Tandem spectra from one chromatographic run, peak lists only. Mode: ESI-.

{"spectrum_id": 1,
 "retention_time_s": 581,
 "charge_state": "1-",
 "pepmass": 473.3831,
 "peakList": [[473.383, 1000], [457.354, 175], [388.277, 96], [387.270, 100]]}

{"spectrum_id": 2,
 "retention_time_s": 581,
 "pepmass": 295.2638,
 "peakList": [[295.265, 1000], [238.913, 87]]}

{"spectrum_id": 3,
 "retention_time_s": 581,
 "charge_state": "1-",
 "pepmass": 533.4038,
 "peakList": [[475.386, 77], [474.387, 358], [473.385, 1000]]}

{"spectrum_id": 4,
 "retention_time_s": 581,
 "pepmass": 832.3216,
 "peakList": [[786.671, 130], [785.673, 132], [785.660, 197], [313.294, 366], [312.290, 1000], [126.905, 130]]}

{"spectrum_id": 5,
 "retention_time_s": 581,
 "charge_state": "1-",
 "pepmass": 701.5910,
 "peakList": [[643.574, 132], [642.575, 456], [641.572, 1000], [227.206, 43]]}

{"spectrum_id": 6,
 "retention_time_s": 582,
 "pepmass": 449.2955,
 "peakList": [[434.265, 209], [433.261, 535], [405.286, 61], [388.281, 76], [381.194, 62], [374.857, 67], [365.179, 116], [364.185, 256], [363.185, 1000]]}

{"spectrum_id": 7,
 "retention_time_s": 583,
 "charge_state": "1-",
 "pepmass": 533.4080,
 "peakList": [[475.385, 68], [474.388, 416], [473.385, 1000]]}

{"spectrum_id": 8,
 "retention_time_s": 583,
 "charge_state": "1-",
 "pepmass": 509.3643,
 "peakList": [[433.250, 574], [363.185, 1000], [126.905, 484]]}

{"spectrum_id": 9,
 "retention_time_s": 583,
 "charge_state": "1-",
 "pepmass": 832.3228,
 "peakList": [[786.670, 1000], [785.667, 1000], [531.381, 381], [313.293, 290], [312.290, 932], [191.057, 216], [126.904, 227]]}

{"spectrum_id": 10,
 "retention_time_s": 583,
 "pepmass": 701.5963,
 "peakList": [[643.575, 124], [642.573, 525], [641.573, 1000]]}

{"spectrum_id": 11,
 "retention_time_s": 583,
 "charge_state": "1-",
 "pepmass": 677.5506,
 "peakList": [[126.906, 1000]]}

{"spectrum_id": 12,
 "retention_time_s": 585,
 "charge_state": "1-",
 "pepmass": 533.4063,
 "peakList": [[475.385, 63], [474.386, 391], [473.384, 1000], [126.905, 31]]}

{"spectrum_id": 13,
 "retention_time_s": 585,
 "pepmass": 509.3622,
 "peakList": [[364.187, 596], [364.042, 472], [363.187, 1000]]}

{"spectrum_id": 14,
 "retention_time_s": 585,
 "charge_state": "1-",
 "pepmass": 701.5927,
 "peakList": [[643.576, 131], [642.573, 519], [642.536, 34], [641.572, 1000]]}

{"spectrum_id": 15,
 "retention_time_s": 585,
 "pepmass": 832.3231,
 "peakList": [[787.659, 281], [785.669, 409], [531.372, 105], [416.993, 136], [313.296, 163], [313.285, 115], [312.291, 1000], [126.905, 394]]}

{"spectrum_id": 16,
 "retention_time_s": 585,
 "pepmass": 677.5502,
 "peakList": [[126.905, 1000]]}

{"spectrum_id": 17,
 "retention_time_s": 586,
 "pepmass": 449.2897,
 "peakList": [[434.264, 167], [433.263, 475], [405.288, 41], [365.187, 60], [364.186, 258], [363.184, 1000]]}

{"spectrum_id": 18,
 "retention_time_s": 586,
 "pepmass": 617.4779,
 "peakList": [[617.480, 540], [602.450, 504], [601.446, 829], [532.376, 540], [531.370, 1000], [364.189, 320], [363.184, 710], [284.270, 184], [126.904, 232]]}

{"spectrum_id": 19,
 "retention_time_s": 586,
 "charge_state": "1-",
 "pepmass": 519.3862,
 "peakList": [[475.379, 45], [474.386, 388], [473.385, 1000], [457.353, 41], [329.290, 33]]}

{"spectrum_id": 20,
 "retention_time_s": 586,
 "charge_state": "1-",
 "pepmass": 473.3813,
 "peakList": [[473.384, 1000], [457.351, 80], [387.277, 56], [312.276, 37], [219.088, 110], [143.109, 39]]}

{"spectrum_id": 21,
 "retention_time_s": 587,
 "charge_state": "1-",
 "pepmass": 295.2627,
 "peakList": [[295.264, 1000], [238.909, 68], [236.914, 35]]}

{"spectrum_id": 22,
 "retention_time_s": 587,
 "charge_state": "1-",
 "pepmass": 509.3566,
 "peakList": [[433.268, 376], [433.257, 339], [363.184, 1000], [165.088, 459], [126.903, 339]]}

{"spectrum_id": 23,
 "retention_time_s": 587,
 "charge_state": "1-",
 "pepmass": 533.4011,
 "peakList": [[475.384, 90], [474.387, 376], [473.384, 1000]]}

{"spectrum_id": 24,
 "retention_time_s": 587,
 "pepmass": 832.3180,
 "peakList": [[786.677, 160], [785.670, 316], [594.318, 97], [531.369, 115], [313.298, 301], [312.292, 1000], [214.998, 84]]}

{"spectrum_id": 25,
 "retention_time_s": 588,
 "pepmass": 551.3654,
 "peakList": [[535.361, 180], [534.346, 294], [533.352, 1000]]}

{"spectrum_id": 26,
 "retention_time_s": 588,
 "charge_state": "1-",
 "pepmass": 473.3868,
 "peakList": [[473.385, 1000], [457.355, 85], [219.089, 128]]}

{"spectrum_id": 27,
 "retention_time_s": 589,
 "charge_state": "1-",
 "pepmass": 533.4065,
 "peakList": [[475.385, 60], [474.387, 403], [473.385, 1000]]}

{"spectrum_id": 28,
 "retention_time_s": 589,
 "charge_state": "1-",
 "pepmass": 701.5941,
 "peakList": [[643.578, 130], [642.575, 439], [641.572, 1000], [312.291, 33]]}

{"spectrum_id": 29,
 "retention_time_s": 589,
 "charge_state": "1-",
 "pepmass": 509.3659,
 "peakList": [[433.268, 471], [363.187, 1000]]}

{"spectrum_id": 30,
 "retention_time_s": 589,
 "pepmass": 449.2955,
 "peakList": [[435.267, 52], [434.265, 144], [433.262, 409], [405.283, 40], [365.190, 43], [365.179, 41], [364.186, 205], [363.184, 1000], [161.103, 33]]}

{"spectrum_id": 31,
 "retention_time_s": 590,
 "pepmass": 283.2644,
 "peakList": [[283.264, 1000], [239.079, 65]]}

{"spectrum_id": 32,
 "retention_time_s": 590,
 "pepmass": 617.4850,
 "peakList": [[617.485, 208], [602.453, 814], [601.505, 169], [601.447, 835], [533.364, 160], [532.384, 351], [531.375, 714], [363.186, 1000], [283.256, 264]]}

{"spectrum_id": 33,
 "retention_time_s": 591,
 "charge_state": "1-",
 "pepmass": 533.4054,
 "peakList": [[475.383, 83], [474.387, 369], [473.384, 1000]]}

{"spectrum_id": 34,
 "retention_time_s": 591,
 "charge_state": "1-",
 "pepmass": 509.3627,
 "peakList": [[463.270, 267], [363.185, 1000], [281.147, 294], [126.905, 665]]}

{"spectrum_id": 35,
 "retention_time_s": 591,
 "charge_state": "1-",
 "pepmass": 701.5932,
 "peakList": [[643.572, 107], [642.575, 437], [641.573, 1000], [312.292, 38]]}

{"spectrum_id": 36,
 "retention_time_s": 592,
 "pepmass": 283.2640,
 "peakList": [[283.264, 1000], [242.480, 63]]}

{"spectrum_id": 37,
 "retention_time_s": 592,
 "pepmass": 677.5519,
 "peakList": [[677.544, 152], [126.905, 1000]]}

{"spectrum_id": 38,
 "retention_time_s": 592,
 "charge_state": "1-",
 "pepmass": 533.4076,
 "peakList": [[475.386, 70], [474.388, 376], [473.385, 1000]]}

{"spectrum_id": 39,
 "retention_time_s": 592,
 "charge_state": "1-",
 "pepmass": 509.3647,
 "peakList": [[363.189, 1000]]}

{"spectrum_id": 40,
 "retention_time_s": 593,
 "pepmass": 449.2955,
 "peakList": [[434.263, 335], [433.263, 643], [405.282, 51], [365.193, 44], [364.186, 234], [363.184, 1000]]}

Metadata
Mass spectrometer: Bruker timsTOF
Run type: blank
Project: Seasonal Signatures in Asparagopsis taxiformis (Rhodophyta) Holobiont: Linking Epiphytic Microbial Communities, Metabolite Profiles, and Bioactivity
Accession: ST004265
